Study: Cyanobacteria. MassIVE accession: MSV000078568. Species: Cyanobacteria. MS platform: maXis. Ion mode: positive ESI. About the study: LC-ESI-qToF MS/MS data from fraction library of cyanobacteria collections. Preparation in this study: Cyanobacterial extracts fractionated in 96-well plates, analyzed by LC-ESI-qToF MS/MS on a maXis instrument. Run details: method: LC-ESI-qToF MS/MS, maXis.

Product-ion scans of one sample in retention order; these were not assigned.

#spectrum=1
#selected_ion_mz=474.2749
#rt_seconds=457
|m/z|intensidad|
|---:|---:|
|421.2482|12|
|421.7597|12|
|471.3009|25|
|471.3650|320|
|471.7980|28|
|472.3658|154|
|474.2755|999|

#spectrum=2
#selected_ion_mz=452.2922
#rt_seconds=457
|m/z|intensidad|
|---:|---:|
|168.0559|140|
|169.0414|201|
|170.0510|97|
|171.0403|315|
|186.0657|255|
|275.0424|96|
|346.3087|96|
|371.1695|112|
|386.1806|169|
|420.2692|999|
|421.2698|154|
|422.2670|206|
|427.2621|91|
|450.3766|115|

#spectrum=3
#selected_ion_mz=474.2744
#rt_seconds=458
|m/z|intensidad|
|---:|---:|
|313.2950|16|
|316.1775|19|
|421.2590|26|
|471.2863|18|
|471.3652|475|
|471.4258|18|
|472.3672|307|
|474.2757|999|

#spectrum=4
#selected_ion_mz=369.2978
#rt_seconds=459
|m/z|intensidad|
|---:|---:|
|70.9952|72|
|91.0583|77|
|105.9766|92|
|147.1242|86|
|194.2063|91|
|293.1353|94|
|294.2097|72|
|315.6999|71|
|329.1837|81|
|340.0914|88|
|340.2346|69|
|343.2332|69|
|345.2051|66|
|369.2980|999|

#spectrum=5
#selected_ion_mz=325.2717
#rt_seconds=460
|m/z|intensidad|
|---:|---:|
|114.0927|41|
|121.1219|36|
|145.0626|36|
|193.1344|41|
|242.8975|38|
|256.0844|36|
|266.1701|37|
|267.1652|55|
|285.1854|41|
|290.1646|37|
|294.2814|108|
|322.2619|38|
|323.1981|75|
|325.2716|999|

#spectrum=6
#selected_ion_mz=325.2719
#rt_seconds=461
|m/z|intensidad|
|---:|---:|
|145.0817|50|
|233.9912|50|
|251.1020|57|
|267.1255|109|
|285.2459|50|
|286.3104|74|
|294.2823|155|
|302.1833|50|
|303.2351|62|
|307.1371|50|
|323.1971|102|
|323.3418|53|
|323.7679|51|
|325.2722|999|

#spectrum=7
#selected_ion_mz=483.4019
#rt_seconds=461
|m/z|intensidad|
|---:|---:|
|107.0880|70|
|118.1439|89|
|167.0739|95|
|177.1147|73|
|183.1139|80|
|211.0342|72|
|313.1871|79|
|359.2495|83|
|401.1746|73|
|401.7808|75|
|447.2548|80|
|480.2296|120|
|481.7325|85|
|483.4012|999|

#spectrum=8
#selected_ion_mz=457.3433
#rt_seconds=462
|m/z|intensidad|
|---:|---:|
|116.9118|56|
|159.1243|55|
|160.1318|53|
|244.1646|57|
|267.1644|61|
|338.6576|54|
|347.1901|103|
|358.6798|81|
|371.7101|58|
|389.3748|85|
|407.3911|115|
|425.4168|61|
|455.3125|66|
|457.3409|999|

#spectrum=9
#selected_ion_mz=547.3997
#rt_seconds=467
|m/z|intensidad|
|---:|---:|
|129.0701|92|
|227.1007|94|
|253.2476|98|
|285.1008|92|
|288.1605|94|
|293.1768|635|
|294.1842|241|
|311.1873|999|
|312.1977|154|
|329.1953|579|
|545.3160|196|
|545.3666|127|
|545.4011|354|
|547.4026|334|

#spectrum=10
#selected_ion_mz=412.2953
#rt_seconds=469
|m/z|intensidad|
|---:|---:|
|153.0957|81|
|196.0104|85|
|286.0832|89|
|299.1931|207|
|300.2013|163|
|332.7971|77|
|334.1382|100|
|336.1897|88|
|358.3103|80|
|360.7861|100|
|376.3166|999|
|377.3237|421|
|393.2053|81|
|412.3002|440|

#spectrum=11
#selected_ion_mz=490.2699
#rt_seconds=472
|m/z|intensidad|
|---:|---:|
|215.0749|69|
|219.1749|84|
|221.0825|73|
|222.1817|77|
|284.1708|72|
|288.9212|87|
|322.2364|90|
|322.7368|76|
|324.1041|67|
|364.1964|77|
|449.3020|67|
|469.2673|67|
|488.3054|82|
|490.2703|999|

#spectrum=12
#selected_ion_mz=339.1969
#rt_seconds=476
|m/z|intensidad|
|---:|---:|
|143.0892|48|
|278.2068|53|
|279.1918|245|
|293.1753|55|
|308.7017|47|
|311.1951|90|
|315.8025|47|
|316.2058|53|
|317.2082|51|
|325.1943|47|
|334.2018|90|
|336.2958|46|
|337.1841|47|
|339.1974|999|

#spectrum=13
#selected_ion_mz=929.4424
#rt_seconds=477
|m/z|intensidad|
|---:|---:|
|173.1344|127|
|418.2283|110|
|581.3098|104|
|636.3507|98|
|645.3675|187|
|657.3375|96|
|689.3633|243|
|749.3752|331|
|750.3787|227|
|751.4013|151|
|809.3941|333|
|811.4002|98|
|869.4244|178|
|929.4478|999|

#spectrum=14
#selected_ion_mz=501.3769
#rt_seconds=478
|m/z|intensidad|
|---:|---:|
|133.1026|55|
|147.1192|50|
|195.0057|52|
|226.9459|61|
|238.9429|50|
|298.3203|59|
|301.2183|53|
|318.1976|55|
|330.9044|62|
|429.2792|51|
|448.3492|52|
|470.2726|65|
|499.3315|114|
|501.3770|999|

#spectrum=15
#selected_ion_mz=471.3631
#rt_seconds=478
|m/z|intensidad|
|---:|---:|
|156.9890|85|
|313.1937|88|
|315.1587|88|
|317.0448|101|
|349.1357|88|
|356.1472|88|
|369.1777|103|
|396.2342|105|
|440.9806|103|
|461.2181|92|
|461.8296|88|
|462.2488|98|
|469.3086|160|
|471.3623|999|

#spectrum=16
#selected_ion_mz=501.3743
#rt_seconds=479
|m/z|intensidad|
|---:|---:|
|158.9653|86|
|213.1790|87|
|221.0885|84|
|243.0648|93|
|253.1971|100|
|267.1643|84|
|315.3461|102|
|398.8574|97|
|415.2806|93|
|446.2446|91|
|448.2355|97|
|455.2423|89|
|468.8537|110|
|501.3755|999|

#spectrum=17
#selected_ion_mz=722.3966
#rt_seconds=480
|m/z|intensidad|
|---:|---:|
|56.9200|90|
|217.1260|96|
|264.1280|94|
|271.2037|94|
|352.2517|98|
|458.2907|106|
|465.1762|94|
|484.8517|100|
|510.2453|114|
|548.2834|102|
|605.3265|92|
|678.7908|92|
|720.3977|147|
|722.3997|999|

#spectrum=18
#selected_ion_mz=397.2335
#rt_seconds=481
|m/z|intensidad|
|---:|---:|
|163.1508|73|
|173.0958|61|
|263.1073|66|
|272.1096|67|
|276.1231|61|
|284.1278|59|
|286.1274|66|
|315.1735|64|
|341.1496|64|
|343.2188|64|
|357.2606|61|
|360.9757|63|
|391.2233|72|
|397.2347|999|

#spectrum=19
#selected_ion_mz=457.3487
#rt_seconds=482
|m/z|intensidad|
|---:|---:|
|130.9995|91|
|135.0788|119|
|148.1350|93|
|235.1343|100|
|314.2234|91|
|327.2906|89|
|328.2058|91|
|335.6975|115|
|343.1979|198|
|373.7199|91|
|406.1971|102|
|430.7333|117|
|441.3812|100|
|457.3468|999|

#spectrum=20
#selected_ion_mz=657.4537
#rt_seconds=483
|m/z|intensidad|
|---:|---:|
|177.1092|59|
|311.2946|49|
|335.1249|41|
|376.3134|47|
|386.3015|47|
|479.3752|53|
|493.3886|45|
|551.3990|47|
|640.2199|53|
|644.8311|42|
|654.3302|108|
|655.3260|64|
|655.4315|52|
|657.4532|999|

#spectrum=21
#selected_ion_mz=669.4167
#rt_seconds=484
|m/z|intensidad|
|---:|---:|
|97.0254|74|
|149.0520|84|
|165.0935|84|
|295.1284|82|
|340.2049|77|
|381.1784|76|
|413.1775|232|
|474.7331|79|
|497.3062|160|
|503.2990|79|
|568.2357|105|
|573.3011|122|
|578.9034|87|
|669.4177|999|

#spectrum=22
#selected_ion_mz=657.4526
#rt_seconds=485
|m/z|intensidad|
|---:|---:|
|98.1067|120|
|121.1043|105|
|173.1243|103|
|272.1289|109|
|313.2690|130|
|321.2370|103|
|479.3752|148|
|480.3614|138|
|493.3895|150|
|494.8600|113|
|569.8408|113|
|594.8145|111|
|655.3766|142|
|657.4538|999|

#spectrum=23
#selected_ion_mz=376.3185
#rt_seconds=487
|m/z|intensidad|
|---:|---:|
|109.0993|141|
|135.1157|144|
|145.9531|130|
|184.9984|160|
|208.1354|138|
|219.0189|144|
|319.1180|130|
|321.2085|168|
|333.1458|185|
|333.2112|155|
|338.2091|132|
|339.2183|196|
|374.2553|130|
|376.3192|999|

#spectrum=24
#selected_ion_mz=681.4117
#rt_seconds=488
|m/z|intensidad|
|---:|---:|
|108.1264|100|
|135.1193|84|
|165.9872|104|
|325.2080|129|
|376.3112|81|
|490.7419|87|
|497.3423|94|
|587.3044|83|
|603.3666|98|
|623.4042|125|
|678.3713|83|
|678.9077|134|
|679.4226|86|
|681.4091|999|

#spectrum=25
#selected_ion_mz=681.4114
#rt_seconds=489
|m/z|intensidad|
|---:|---:|
|156.0725|52|
|226.9508|51|
|236.0504|69|
|325.2797|90|
|376.3155|62|
|377.3165|69|
|467.2854|114|
|527.3077|99|
|582.2938|67|
|678.3572|51|
|678.4036|124|
|679.3937|87|
|679.4943|73|
|681.4127|999|

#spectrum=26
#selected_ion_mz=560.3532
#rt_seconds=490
|m/z|intensidad|
|---:|---:|
|129.0520|101|
|149.1297|106|
|220.1423|101|
|224.1351|99|
|262.1294|114|
|309.2773|213|
|310.2644|172|
|339.1629|106|
|398.2484|118|
|433.2519|105|
|520.7998|108|
|546.0158|108|
|557.3912|135|
|560.3520|999|

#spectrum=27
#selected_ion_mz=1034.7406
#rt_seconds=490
|m/z|intensidad|
|---:|---:|
|223.2332|31|
|280.1022|36|
|288.9178|33|
|331.0455|34|
|376.0894|31|
|376.1936|31|
|376.3171|999|
|377.3203|263|
|378.3224|75|
|621.3647|48|
|681.4141|129|
|682.4243|66|
|731.2856|32|
|867.4243|37|

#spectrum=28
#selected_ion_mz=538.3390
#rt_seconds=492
|m/z|intensidad|
|---:|---:|
|198.0667|63|
|254.1450|67|
|309.2765|93|
|466.2545|63|
|505.2882|79|
|524.4175|71|
|527.8480|111|
|535.3267|68|
|535.3646|67|
|535.4162|68|
|535.8418|80|
|536.3243|82|
|536.3569|84|
|538.3397|999|

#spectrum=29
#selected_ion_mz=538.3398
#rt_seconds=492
|m/z|intensidad|
|---:|---:|
|309.2759|72|
|310.2772|37|
|342.2419|35|
|367.2188|35|
|378.7500|36|
|400.2261|34|
|401.2221|38|
|425.7617|36|
|429.2530|44|
|510.5228|41|
|535.3203|52|
|536.3605|56|
|536.6039|45|
|538.3394|999|

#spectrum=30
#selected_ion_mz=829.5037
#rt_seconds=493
|m/z|intensidad|
|---:|---:|
|176.1042|124|
|319.2247|111|
|519.2916|375|
|520.2980|199|
|551.2820|142|
|603.0968|178|
|663.1682|138|
|664.1641|132|
|691.4031|121|
|825.5249|178|
|826.5355|145|
|827.5557|191|
|827.8618|170|
|829.5061|999|
